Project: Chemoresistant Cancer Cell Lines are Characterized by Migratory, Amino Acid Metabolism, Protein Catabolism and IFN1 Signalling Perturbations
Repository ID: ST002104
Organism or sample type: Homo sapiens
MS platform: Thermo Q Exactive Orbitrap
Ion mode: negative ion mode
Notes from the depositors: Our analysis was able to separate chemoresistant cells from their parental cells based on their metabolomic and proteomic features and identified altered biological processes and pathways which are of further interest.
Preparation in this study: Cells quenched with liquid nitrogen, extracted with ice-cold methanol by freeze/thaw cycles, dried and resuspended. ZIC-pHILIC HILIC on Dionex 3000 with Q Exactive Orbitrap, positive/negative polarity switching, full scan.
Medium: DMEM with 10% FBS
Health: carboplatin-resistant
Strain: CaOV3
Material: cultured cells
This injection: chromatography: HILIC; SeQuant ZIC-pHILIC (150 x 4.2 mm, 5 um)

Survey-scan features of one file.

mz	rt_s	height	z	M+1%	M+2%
703.2097	528	7.7e6	1	40	-
326.1239	545	1.7e7	1	19	3
296.7623	545	1.7e7	-	-	-
130.0507	547	5.7e6	1	5	-
89.0242	553	4.8e6	-	-	-
294.7644	554	2.7e7	-	-	-
292.7666	554	1.7e7	-	-	-
112.0513	560	9.1e6	1	6	-
298.7602	560	4.8e6	-	-	-
166.0176	562	6.0e6	1	5	6
292.1397	569	1.6e7	-	-	-
181.0503	570	1.7e7	1	10	-
243.0617	577	8.3e6	-	-	-
134.8651	578	8.3e7	-	-	-
111.0197	578	1.2e7	-	-	-
408.1403	579	1.7e7	1	19	5
132.8675	580	7.3e7	-	-	-
136.8625	580	3.0e7	-	-	-
164.0714	581	2.7e8	1	10	1
372.1039	581	1.3e7	1	20	-
258.9906	582	8.2e6	1	14	48
90.0275	584	1.1e7	-	-	-
160.0612	585	5.4e6	-	-	-
227.7931	586	7.4e6	-	-	-
114.9014	591	1.4e7	-	-	-
116.8992	591	9.7e6	-	-	-
90.0275	592	1.8e7	-	-	-
232.7634	593	7.3e7	-	-	-
236.7585	594	1.8e7	-	-	-
234.7609	597	5.2e7	-	-	-
230.7658	598	3.8e7	-	-	-
90.0275	601	2.6e7	-	-	-
89.0188	602	6.1e6	1	8	-
89.0139	606	7.7e6	-	-	-
89.0187	607	8.5e6	-	-	-
187.0415	609	2.4e8	1	7	-
186.0452	609	6.1e7	-	-	-
279.8506	609	4.8e6	-	-	-
89.0341	612	6.9e6	-	-	-
189.0571	613	1.2e7	-	-	-
329.9097	613	4.9e6	-	-	-
90.0275	615	4.8e7	-	-	-
89.0288	615	6.3e6	-	-	-
89.0149	616	1.1e7	-	-	-
89.0317	616	8.7e6	-	-	-
130.0870	617	2.4e8	1	6	-
89.0195	617	1.1e7	-	-	-
277.8528	617	1.0e7	-	-	-
225.0064	618	5.5e6	-	-	-
129.0166	619	8.1e6	-	-	-
177.9567	619	5.6e6	-	-	-
89.0242	620	1.4e9	1	4	-
201.0377	621	8.6e6	-	-	-
275.8550	622	9.1e6	-	-	-
331.9079	622	4.9e6	-	-	-
179.0557	623	9.2e7	1	7	2
89.0192	623	1.2e7	-	-	-
90.0275	624	5.3e7	1	2	-
91.0284	624	1.3e7	-	-	-
89.0159	624	1.1e7	-	-	-
128.0238	624	9.4e6	-	-	-
89.0346	624	6.8e6	-	-	-
240.0485	627	1.6e7	1	10	-
218.0665	627	2.7e7	1	8	-
225.9333	628	2.4e7	-	-	-
129.0325	629	6.8e6	-	-	-
128.0350	630	2.3e9	1	5	1
279.0592	630	9.3e7	1	11	2
257.0774	630	8.5e7	1	11	2
581.1074	630	8.2e6	1	23	-
318.9989	630	6.5e6	-	-	-
430.0833	631	1.8e7	1	21	-
227.9310	631	1.7e7	-	-	-
214.8321	632	9.8e6	-	-	-
316.8636	632	4.8e6	-	-	-
128.0517	634	1.1e7	-	-	-
128.0160	634	8.4e6	-	-	-
452.0653	644	5.9e6	1	21	-
301.0411	646	1.6e7	-	-	-
212.0172	646	1.4e7	1	8	-
130.0870	647	3.0e8	1	7	-
150.0169	647	5.4e7	1	6	-
323.0230	648	8.9e6	-	-	-
128.0553	649	5.4e6	-	-	-
190.0094	650	2.6e7	-	-	-
221.8001	651	3.6e7	-	-	-
128.0513	651	6.7e6	-	-	-
223.7978	652	5.2e7	1	2	56
255.9811	652	1.3e7	1	9	-
295.9733	655	5.9e6	-	-	-
230.7658	655	1.4e7	-	-	-
232.7634	656	2.7e7	-	-	-
146.0456	656	2.5e7	1	5	-
100.9853	661	2.1e7	-	-	-
90.0276	661	6.1e6	-	-	-
385.6950	663	5.5e6	-	-	-
148.0435	667	6.3e7	1	5	5
383.6969	670	6.4e6	1	6	-
100.9853	673	2.5e7	-	-	-
296.7624	676	1.3e7	-	-	-
331.0281	679	6.4e6	1	17	-
225.0641	680	1.6e7	1	14	-
203.0823	681	4.9e7	1	13	1
265.0566	682	6.9e6	1	14	-
294.7644	686	2.2e7	-	-	-
232.7634	686	1.9e7	-	-	-
292.7666	686	1.4e7	-	-	-
234.7610	686	1.3e7	-	-	-
114.9014	686	1.2e7	-	-	-
230.7658	686	1.0e7	-	-	-
116.8992	686	8.3e6	-	-	-
121.0504	703	5.8e6	-	-	-
244.9463	709	7.8e6	1	11	-
123.9017	710	2.3e7	-	-	-
125.8995	710	1.4e7	-	-	-
212.8343	710	9.5e6	-	-	-
145.0252	712	6.2e6	-	-	-
145.0409	713	1.1e7	-	-	-
242.9485	714	1.0e7	-	-	-
145.0343	714	9.7e6	-	-	-
207.0246	714	1.9e7	-	-	-
167.0322	716	3.5e7	1	8	-
145.0503	717	1.8e9	1	7	1
101.0604	717	1.8e7	1	8	-
331.8811	717	5.9e6	-	-	-
145.0698	719	1.1e7	-	-	-
145.0348	719	8.6e6	-	-	-
145.0285	719	8.3e6	-	-	-
272.9963	720	1.7e7	1	10	-
145.0741	720	7.8e6	-	-	-
378.9603	720	6.4e6	-	-	-
229.0325	721	1.0e7	1	8	-
312.9888	721	8.1e6	-	-	-
145.0596	722	1.2e7	-	-	-
333.8789	723	7.7e6	-	-	-
145.0660	723	1.2e7	-	-	-
116.0714	728	1.9e8	1	6	-
100.9853	728	4.1e7	-	-	-
156.0638	728	1.5e7	1	8	-
200.0537	728	1.1e7	-	-	-
145.0738	728	4.9e6	-	-	-
539.9276	728	4.7e6	-	-	-
100.9853	732	4.5e7	-	-	-
100.9853	737	5.0e7	-	-	-
207.8297	737	1.6e7	-	-	-
205.8319	738	3.7e7	-	-	-
203.8340	739	3.2e7	-	-	-
89.0242	740	3.8e7	-	-	-
114.0558	745	3.4e7	1	6	-
154.0483	745	4.8e6	-	-	-
100.9853	749	5.4e7	-	-	-
100.9853	755	5.4e7	-	-	-
100.9853	760	5.7e7	-	-	-
89.0242	766	2.5e7	-	-	-
453.9687	767	8.7e6	-	-	-
100.9853	768	5.2e7	-	-	-
242.0407	768	2.1e7	1	11	-
354.4398	768	1.2e7	-	-	-
180.0663	769	1.1e8	1	10	-
202.0482	769	3.4e7	1	9	-
308.0123	769	2.0e7	1	14	-
460.4039	769	1.1e7	1	6	-
413.9763	770	1.5e7	1	15	-
348.0046	770	1.3e7	1	14	-
519.9401	770	1.1e7	-	-	-
89.0242	771	2.3e7	-	-	-
407.4217	771	1.3e7	1	8	-
427.4174	771	9.4e6	1	7	-
374.4359	772	1.3e7	-	-	-
145.0503	773	1.4e9	1	7	1
167.0322	773	3.5e7	1	8	-
101.0605	773	1.4e7	1	8	-
312.9888	773	9.8e6	1	10	-
229.0325	773	9.2e6	1	9	-
207.0247	774	1.8e7	1	9	-
378.9602	774	6.9e6	1	13	-
336.9314	774	6.1e6	-	-	-
333.8788	774	5.6e6	-	-	-
331.8811	774	4.8e6	-	-	-
272.9964	775	1.7e7	1	9	-
145.0318	775	8.1e6	-	-	-
145.0707	775	7.0e6	-	-	-
389.9137	775	6.0e6	-	-	-
418.9526	775	4.7e6	-	-	-
442.8956	775	4.7e6	-	-	-
484.9234	777	5.0e6	-	-	-
356.9279	777	4.9e6	-	-	-
100.9853	779	5.6e7	-	-	-
89.0242	785	1.9e7	-	-	-
100.9853	788	6.8e7	-	-	-
89.0242	794	1.5e7	-	-	-
100.9853	799	6.5e7	-	-	-
188.9389	802	1.2e8	-	-	-
89.0242	806	1.7e7	-	-	-
164.0384	806	5.0e6	-	-	-
100.9853	807	6.8e7	-	-	-
135.0296	813	2.2e7	1	5	-
179.0558	815	3.0e7	1	7	-
280.1033	817	8.3e6	1	11	-
295.9061	822	6.3e6	-	-	-
